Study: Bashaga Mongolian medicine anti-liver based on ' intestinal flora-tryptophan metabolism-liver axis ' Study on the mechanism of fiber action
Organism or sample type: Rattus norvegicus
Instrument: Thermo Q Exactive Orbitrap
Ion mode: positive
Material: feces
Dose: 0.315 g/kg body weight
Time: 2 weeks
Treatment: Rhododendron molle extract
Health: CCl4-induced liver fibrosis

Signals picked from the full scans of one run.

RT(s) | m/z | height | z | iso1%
568 | 132.0353 | 3.8e5 | - | -
568 | 509.8465 | 2.2e5 | - | -
570 | 310.2739 | 1.5e6 | - | -
570 | 429.3729 | 9.8e5 | 1 | 33
570 | 485.8572 | 8.7e5 | - | -
570 | 593.3316 | 7.0e5 | - | -
570 | 263.1576 | 6.6e5 | - | -
570 | 487.8335 | 6.6e5 | - | -
570 | 755.5928 | 6.0e5 | - | -
570 | 778.5773 | 5.2e5 | - | -
570 | 403.2835 | 4.3e5 | - | -
570 | 424.2582 | 3.1e5 | - | -
570 | 473.3256 | 3.1e5 | - | -
570 | 282.2790 | 2.4e5 | - | -
570 | 359.2017 | 2.2e5 | - | -
573 | 399.3256 | 2.5e6 | 1 | 32
573 | 463.3422 | 2.3e6 | 2 | 51
573 | 277.2161 | 1.9e6 | 1 | 17
573 | 309.2421 | 1.7e6 | - | -
573 | 433.3674 | 1.3e6 | - | -
573 | 309.2785 | 9.9e5 | - | -
573 | 465.8202 | 7.6e5 | - | -
573 | 429.2822 | 6.8e5 | - | -
573 | 519.4045 | 4.3e5 | - | -
573 | 508.3395 | 3.8e5 | - | -
573 | 513.3182 | 2.8e5 | - | -
575 | 359.2942 | 2.0e6 | - | -
575 | 343.2214 | 1.2e6 | - | -
575 | 398.1994 | 1.0e6 | - | -
575 | 235.2420 | 9.7e5 | - | -
575 | 394.2035 | 8.5e5 | - | -
575 | 193.1588 | 7.3e5 | - | -
575 | 457.3668 | 6.9e5 | - | -
575 | 179.1431 | 6.7e5 | - | -
575 | 123.1171 | 6.1e5 | - | -
575 | 125.1327 | 5.6e5 | - | -
575 | 185.1537 | 5.3e5 | - | -
575 | 165.1274 | 5.2e5 | - | -
575 | 112.5200 | 5.0e5 | - | -
575 | 111.1172 | 4.4e5 | - | -
575 | 179.1795 | 4.0e5 | - | -
575 | 151.1117 | 3.1e5 | - | -
575 | 550.3863 | 2.9e5 | - | -
575 | 153.1274 | 2.7e5 | - | -
575 | 197.1535 | 2.6e5 | - | -
575 | 165.1638 | 2.4e5 | - | -
575 | 291.2317 | 2.1e5 | - | -
577 | 453.3357 | 2.4e6 | 1 | 20
577 | 340.2845 | 1.2e6 | - | -
577 | 441.8311 | 7.5e5 | - | -
577 | 471.3466 | 6.9e5 | 1 | 41
577 | 443.8070 | 6.9e5 | 2 | 49
577 | 432.8163 | 6.7e5 | - | -
577 | 419.3159 | 5.5e5 | - | -
577 | 864.6245 | 5.1e5 | 1 | 56
577 | 130.1539 | 3.5e5 | - | -
577 | 435.3260 | 3.3e5 | - | -
577 | 363.2884 | 2.9e5 | - | -
577 | 137.0961 | 2.7e5 | - | -
579 | 344.3157 | 1.8e6 | 1 | 20
579 | 380.3005 | 1.7e6 | - | -
579 | 820.5979 | 1.6e6 | 1 | 42
579 | 417.3361 | 9.2e5 | 1 | 32
579 | 255.0836 | 7.4e5 | - | -
579 | 421.7940 | 7.3e5 | - | -
579 | 385.2557 | 7.2e5 | - | -
579 | 341.3048 | 5.7e5 | - | -
579 | 410.8030 | 5.5e5 | - | -
579 | 346.2772 | 4.5e5 | - | -
579 | 326.3051 | 4.1e5 | - | -
579 | 530.3640 | 3.9e5 | - | -
579 | 505.3895 | 3.8e5 | 2 | 79
579 | 381.3513 | 3.5e5 | - | -
579 | 345.2039 | 2.5e5 | - | -
579 | 385.3827 | 2.0e5 | - | -
581 | 355.2817 | 1.6e6 | - | -
581 | 439.3567 | 1.5e6 | - | -
581 | 300.2895 | 1.3e6 | - | -
581 | 779.5897 | 1.1e6 | - | -
581 | 467.3133 | 8.9e5 | - | -
581 | 427.3207 | 7.8e5 | - | -
581 | 781.5274 | 7.4e5 | - | -
581 | 501.3393 | 5.7e5 | - | -
581 | 520.3821 | 4.7e5 | - | -
581 | 471.3098 | 4.0e5 | - | -
581 | 597.4124 | 2.7e5 | - | -
581 | 307.2266 | 2.0e5 | - | -
583 | 405.3514 | 2.3e6 | 1 | 29
583 | 217.1951 | 1.7e6 | - | -
583 | 439.3206 | 1.6e6 | 1 | 34
583 | 383.3307 | 1.6e6 | 1 | 30
583 | 542.5142 | 1.5e6 | 1 | 37
583 | 497.3601 | 1.5e6 | - | -
583 | 221.1900 | 1.1e6 | - | -
583 | 233.1899 | 1.0e6 | - | -
583 | 247.2056 | 1.0e6 | - | -
583 | 365.3201 | 7.9e5 | - | -
583 | 215.1794 | 7.2e5 | - | -
583 | 564.4959 | 6.8e5 | 1 | 32
583 | 195.1745 | 6.6e5 | - | -
583 | 488.3112 | 6.6e5 | - | -
583 | 399.3596 | 6.2e5 | 1 | 27
583 | 245.1899 | 5.6e5 | - | -
583 | 395.3672 | 5.2e5 | - | -
583 | 205.1588 | 4.5e5 | - | -
583 | 464.3730 | 4.3e5 | - | -
583 | 173.1326 | 3.2e5 | - | -
583 | 257.2262 | 3.1e5 | - | -
583 | 715.5190 | 3.0e5 | - | -
583 | 255.2106 | 2.8e5 | - | -
583 | 445.2770 | 2.6e5 | - | -
583 | 358.2947 | 2.6e5 | - | -
583 | 235.2057 | 2.4e5 | - | -
583 | 297.2788 | 1.9e5 | - | -
585 | 354.3000 | 2.2e6 | - | -
585 | 203.1795 | 1.5e6 | - | -
585 | 568.4271 | 1.5e6 | 1 | 54
585 | 219.1743 | 1.3e6 | - | -
585 | 207.1744 | 9.7e5 | - | -
585 | 420.3103 | 8.7e5 | - | -
585 | 336.2741 | 8.6e5 | - | -
585 | 737.5015 | 7.0e5 | 1 | 49
585 | 201.1637 | 6.9e5 | - | -
585 | 112.5198 | 6.2e5 | - | -
585 | 229.1950 | 5.7e5 | - | -
585 | 341.2296 | 5.4e5 | - | -
585 | 403.3570 | 5.1e5 | - | -
585 | 191.1793 | 4.8e5 | - | -
585 | 319.2477 | 4.3e5 | - | -
585 | 273.2212 | 2.8e5 | - | -
585 | 145.1012 | 2.5e5 | - | -
585 | 243.2107 | 2.0e5 | - | -
588 | 501.3553 | 1.6e6 | 1 | 36
588 | 693.4745 | 7.5e5 | - | -
588 | 499.3235 | 6.2e5 | - | -
588 | 461.3626 | 5.9e5 | 1 | 32
588 | 671.4929 | 3.5e5 | - | -
588 | 391.2837 | 2.3e5 | - | -
588 | 409.3100 | 1.8e5 | - | -
590 | 287.2579 | 2.3e6 | - | -
590 | 451.3179 | 1.5e6 | 1 | 36
590 | 397.3102 | 8.6e5 | 1 | 28
590 | 649.4482 | 7.4e5 | 1 | 31
590 | 388.2223 | 4.5e5 | - | -
590 | 702.4980 | 2.6e5 | - | -
592 | 219.2107 | 1.8e6 | - | -
592 | 293.2473 | 1.3e6 | - | -
592 | 490.3617 | 9.4e5 | - | -
592 | 481.3287 | 7.8e5 | - | -
592 | 200.2222 | 2.1e5 | - | -
594 | 423.2891 | 1.8e6 | - | -
594 | 391.3204 | 1.6e6 | 1 | 27
594 | 269.2838 | 1.3e6 | - | -
594 | 307.2630 | 1.3e6 | - | -
594 | 605.4226 | 8.2e5 | 1 | 34
594 | 658.4729 | 4.6e5 | - | -
594 | 583.4406 | 3.3e5 | - | -
594 | 166.9909 | 1.9e5 | - | -
596 | 369.3150 | 1.1e6 | - | -
596 | 393.3511 | 9.6e5 | 1 | 37
596 | 561.3969 | 9.4e5 | - | -
596 | 417.3362 | 8.1e5 | - | -
596 | 512.5036 | 6.7e5 | - | -
596 | 441.2617 | 6.6e5 | - | -
596 | 405.2992 | 4.9e5 | - | -
596 | 539.4154 | 3.7e5 | - | -
596 | 132.0352 | 3.3e5 | - | -
596 | 403.2839 | 3.3e5 | - | -
599 | 591.3652 | 2.2e6 | - | -
599 | 441.2977 | 2.2e6 | 1 | 31
599 | 569.3835 | 2.0e6 | 1 | 42
599 | 399.3257 | 1.9e6 | 1 | 30
599 | 411.3619 | 1.5e6 | 1 | 35
599 | 419.3518 | 1.4e6 | 1 | 33
599 | 614.4468 | 8.6e5 | - | -
599 | 517.3711 | 8.4e5 | - | -
599 | 387.2889 | 8.3e5 | - | -
599 | 413.3416 | 7.9e5 | 1 | 38
599 | 426.2737 | 7.8e5 | - | -
599 | 572.3674 | 4.3e5 | - | -
599 | 495.3893 | 3.9e5 | - | -
599 | 368.4250 | 3.3e5 | - | -
599 | 473.3620 | 2.9e5 | - | -
599 | 741.6490 | 2.1e5 | - | -
601 | 379.2843 | 1.6e6 | 1 | 22
601 | 495.3080 | 1.3e6 | - | -
601 | 473.3448 | 1.3e6 | - | -
601 | 303.2317 | 1.2e6 | - | -
601 | 401.3416 | 1.2e6 | 1 | 34
601 | 373.3100 | 8.8e5 | - | -
601 | 578.4202 | 7.3e5 | - | -
601 | 459.3457 | 6.8e5 | - | -
601 | 451.3628 | 5.1e5 | - | -
601 | 525.3160 | 4.3e5 | - | -
603 | 424.3636 | 2.5e6 | 1 | 22
603 | 245.2262 | 2.1e6 | - | -
603 | 429.3186 | 1.5e6 | - | -
603 | 570.4207 | 1.2e6 | - | -
603 | 437.3028 | 1.0e6 | - | -
603 | 110.5221 | 7.1e5 | - | -
603 | 371.2943 | 7.1e5 | - | -
603 | 483.3444 | 4.5e5 | - | -
603 | 411.2873 | 3.6e5 | - | -
603 | 860.6658 | 2.3e5 | - | -
605 | 319.2841 | 2.2e6 | - | -
605 | 341.2661 | 2.0e6 | - | -
605 | 419.3248 | 1.9e6 | - | -
605 | 322.2739 | 1.7e6 | - | -
605 | 415.3206 | 1.6e6 | 1 | 27
605 | 455.3141 | 1.5e6 | 1 | 31
605 | 525.3395 | 1.5e6 | 1 | 31
605 | 363.3106 | 1.4e6 | - | -
605 | 385.2923 | 1.2e6 | - | -
605 | 397.3428 | 1.1e6 | - | -
605 | 297.2403 | 1.1e6 | - | -
605 | 380.3368 | 1.1e6 | - | -
605 | 200.2275 | 1.0e6 | - | -
605 | 395.2946 | 7.5e5 | - | -
605 | 241.6479 | 5.5e5 | - | -
605 | 417.7450 | 3.6e5 | - | -
605 | 305.2470 | 2.3e5 | - | -
605 | 775.4363 | 2.2e5 | - | -
605 | 443.3349 | 1.9e5 | - | -
607 | 397.3828 | 2.1e6 | 1 | 30
607 | 526.3949 | 2.0e6 | 1 | 27
607 | 421.3100 | 1.7e6 | - | -
607 | 339.3045 | 2.8e5 | - | -
607 | 376.2843 | 2.8e5 | - | -
607 | 531.3491 | 2.3e5 | - | -
609 | 446.3261 | 1.1e6 | - | -
609 | 495.3445 | 7.4e5 | - | -
609 | 112.5195 | 6.9e5 | - | -
609 | 130.1539 | 4.7e5 | - | -
611 | 482.3688 | 2.6e6 | 1 | 22
611 | 279.2318 | 1.9e6 | 1 | 21
611 | 440.2920 | 1.9e6 | - | -
611 | 219.1743 | 1.3e6 | - | -
611 | 423.2893 | 1.2e6 | - | -
611 | 423.3256 | 1.2e6 | - | -
611 | 381.3150 | 1.1e6 | - | -
611 | 245.1899 | 1.1e6 | - | -
611 | 358.3314 | 1.0e6 | - | -
611 | 471.3461 | 9.6e5 | - | -
611 | 433.3406 | 8.0e5 | - | -
611 | 335.1514 | 7.3e5 | - | -
611 | 203.1796 | 7.2e5 | - | -
611 | 352.3207 | 7.0e5 | - | -
611 | 467.3275 | 5.8e5 | - | -
611 | 207.1745 | 5.4e5 | - | -
611 | 487.3241 | 4.9e5 | - | -
611 | 313.2531 | 4.5e5 | - | -
611 | 399.3592 | 4.1e5 | - | -
611 | 515.3341 | 3.9e5 | - | -
611 | 187.1483 | 3.8e5 | - | -
611 | 201.1638 | 3.7e5 | - | -
611 | 663.4798 | 3.4e5 | 1 | 68
611 | 215.1793 | 3.3e5 | - | -
611 | 119.0859 | 3.3e5 | - | -
611 | 155.9930 | 2.9e5 | - | -
611 | 259.2057 | 2.6e5 | - | -
614 | 443.3520 | 2.1e6 | 1 | 28
614 | 441.3368 | 1.9e6 | 1 | 35
614 | 407.3306 | 1.8e6 | - | -
614 | 200.2281 | 1.2e6 | - | -
614 | 175.1483 | 6.4e5 | - | -
614 | 413.3045 | 6.3e5 | - | -
614 | 417.2433 | 6.2e5 | - | -
614 | 161.1325 | 5.9e5 | - | -
614 | 149.1326 | 5.4e5 | - | -
614 | 179.1432 | 4.6e5 | - | -
614 | 307.2743 | 4.2e5 | - | -
614 | 172.9564 | 2.6e5 | - | -
614 | 471.3107 | 2.5e5 | - | -
614 | 186.2218 | 2.1e5 | - | -
614 | 459.3084 | 2.0e5 | - | -
614 | 326.3780 | 2.0e5 | - | -
616 | 309.2422 | 2.6e6 | 1 | 23
616 | 331.2240 | 1.8e6 | - | -
616 | 267.2681 | 1.8e6 | - | -
616 | 427.3027 | 1.3e6 | - | -
616 | 277.2162 | 1.3e6 | - | -
616 | 165.0911 | 1.3e6 | - | -
616 | 443.2978 | 1.2e6 | - | -
616 | 285.2786 | 1.0e6 | - | -
616 | 481.3296 | 8.0e5 | - | -
616 | 132.0351 | 6.4e5 | - | -
616 | 374.3030 | 5.2e5 | - | -
616 | 284.9107 | 5.2e5 | - | -
616 | 142.9836 | 4.6e5 | - | -
616 | 467.3127 | 4.1e5 | - | -
616 | 702.2123 | 3.1e5 | 1 | 64
616 | 157.9886 | 3.0e5 | - | -
616 | 517.3505 | 2.4e5 | - | -
616 | 286.9063 | 2.4e5 | - | -
616 | 892.5804 | 2.1e5 | - | -
616 | 302.3055 | 2.0e5 | - | -
616 | 215.9834 | 1.8e5 | - | -
618 | 112.5198 | 1.2e6 | - | -
618 | 602.4321 | 1.1e6 | - | -
618 | 108.5179 | 4.2e5 | - | -
618 | 445.3315 | 4.1e5 | - | -
618 | 753.5767 | 3.1e5 | - | -
618 | 354.9318 | 2.3e5 | - | -
620 | 457.3676 | 2.5e6 | 1 | 39
620 | 113.0170 | 2.3e6 | - | -
620 | 441.2999 | 2.2e6 | - | -
620 | 399.2716 | 1.9e6 | - | -
620 | 425.3051 | 1.3e6 | - | -
620 | 191.1066 | 1.3e6 | - | -
620 | 328.2846 | 9.9e5 | - | -
620 | 445.1200 | 9.3e5 | - | -
620 | 114.0169 | 8.5e5 | - | -
620 | 775.5584 | 7.8e5 | - | -
620 | 115.9644 | 7.6e5 | - | -
620 | 151.0755 | 7.6e5 | - | -
620 | 367.3359 | 5.8e5 | - | -
620 | 145.9806 | 4.4e5 | - | -
620 | 291.2318 | 3.8e5 | - | -
620 | 772.6140 | 3.2e5 | - | -
620 | 111.0244 | 2.6e5 | - | -
620 | 401.3779 | 2.3e5 | - | -
620 | 630.4785 | 1.9e5 | - | -
622 | 367.2817 | 1.6e6 | - | -
622 | 120.0258 | 1.5e6 | - | -
622 | 100.5104 | 1.4e6 | - | -
622 | 367.1888 | 1.2e6 | - | -
622 | 479.2769 | 9.7e5 | - | -
622 | 508.3765 | 7.3e5 | - | -
622 | 133.5301 | 5.5e5 | - | -
622 | 130.1538 | 5.3e5 | - | -
622 | 205.1224 | 5.0e5 | - | -
622 | 101.5092 | 4.3e5 | - | -
622 | 178.9908 | 4.2e5 | - | -
622 | 849.0576 | 3.9e5 | - | -
622 | 559.3966 | 3.4e5 | - | -
622 | 117.9598 | 3.0e5 | - | -
622 | 111.0165 | 2.8e5 | - | -
622 | 827.0449 | 2.5e5 | - | -
622 | 632.4566 | 2.4e5 | - | -
624 | 455.3497 | 2.3e6 | 1 | 34
624 | 415.3569 | 2.3e6 | 1 | 32
624 | 342.3003 | 2.0e6 | 1 | 22
624 | 453.3342 | 1.0e6 | - | -
624 | 165.9830 | 9.8e5 | - | -
624 | 196.0169 | 9.3e5 | - | -
624 | 383.3669 | 7.4e5 | - | -
624 | 179.9855 | 7.0e5 | - | -
624 | 121.0235 | 6.4e5 | - | -
624 | 324.2895 | 6.2e5 | - | -
624 | 340.2846 | 5.8e5 | - | -
624 | 454.3374 | 5.1e5 | - | -
624 | 282.2792 | 4.5e5 | - | -
624 | 140.9854 | 3.9e5 | - | -
624 | 365.2683 | 3.7e5 | - | -
624 | 133.0331 | 3.4e5 | - | -
624 | 203.9712 | 3.3e5 | - | -
624 | 432.2665 | 2.4e5 | - | -
624 | 109.5157 | 2.3e5 | - | -
624 | 171.9931 | 2.0e5 | - | -
627 | 355.2453 | 1.5e6 | - | -
627 | 200.2280 | 1.4e6 | - | -
627 | 358.2751 | 1.4e6 | - | -
627 | 411.3257 | 1.4e6 | 1 | 36
627 | 209.0129 | 1.3e6 | - | -
627 | 350.2900 | 1.2e6 | 1 | 21
627 | 333.2635 | 7.5e5 | - | -
627 | 380.3157 | 7.2e5 | - | -
627 | 128.9509 | 6.0e5 | - | -
627 | 153.9934 | 4.9e5 | - | -
627 | 153.0110 | 4.8e5 | - | -
627 | 728.5868 | 3.8e5 | - | -
627 | 111.9847 | 3.4e5 | - | -
627 | 100.9570 | 3.3e5 | - | -
627 | 282.9103 | 3.3e5 | - | -
627 | 403.2457 | 2.7e5 | - | -
627 | 200.2529 | 2.4e5 | - | -
627 | 785.4956 | 2.2e5 | - | -
627 | 422.2742 | 1.9e5 | - | -
629 | 329.2473 | 2.5e6 | - | -
629 | 143.9809 | 1.5e6 | - | -
629 | 132.0353 | 1.1e6 | - | -
629 | 466.3377 | 1.1e6 | - | -
629 | 158.9861 | 9.9e5 | - | -
629 | 142.9837 | 6.1e5 | - | -
629 | 425.3767 | 5.9e5 | - | -
629 | 395.3308 | 5.8e5 | - | -
629 | 377.3410 | 5.4e5 | - | -
629 | 165.9909 | 5.0e5 | - | -
629 | 483.3447 | 4.5e5 | - | -
629 | 149.0962 | 3.9e5 | - | -
629 | 182.0223 | 3.7e5 | - | -
629 | 804.5301 | 3.1e5 | - | -
629 | 198.0173 | 3.0e5 | - | -
629 | 807.0076 | 2.8e5 | - | -
629 | 243.0024 | 2.6e5 | - | -
629 | 782.5200 | 2.5e5 | 2 | 95
629 | 113.5187 | 2.5e5 | - | -
629 | 760.5037 | 2.5e5 | 2 | 95
629 | 130.9665 | 2.4e5 | - | -
629 | 670.3632 | 2.4e5 | - | -
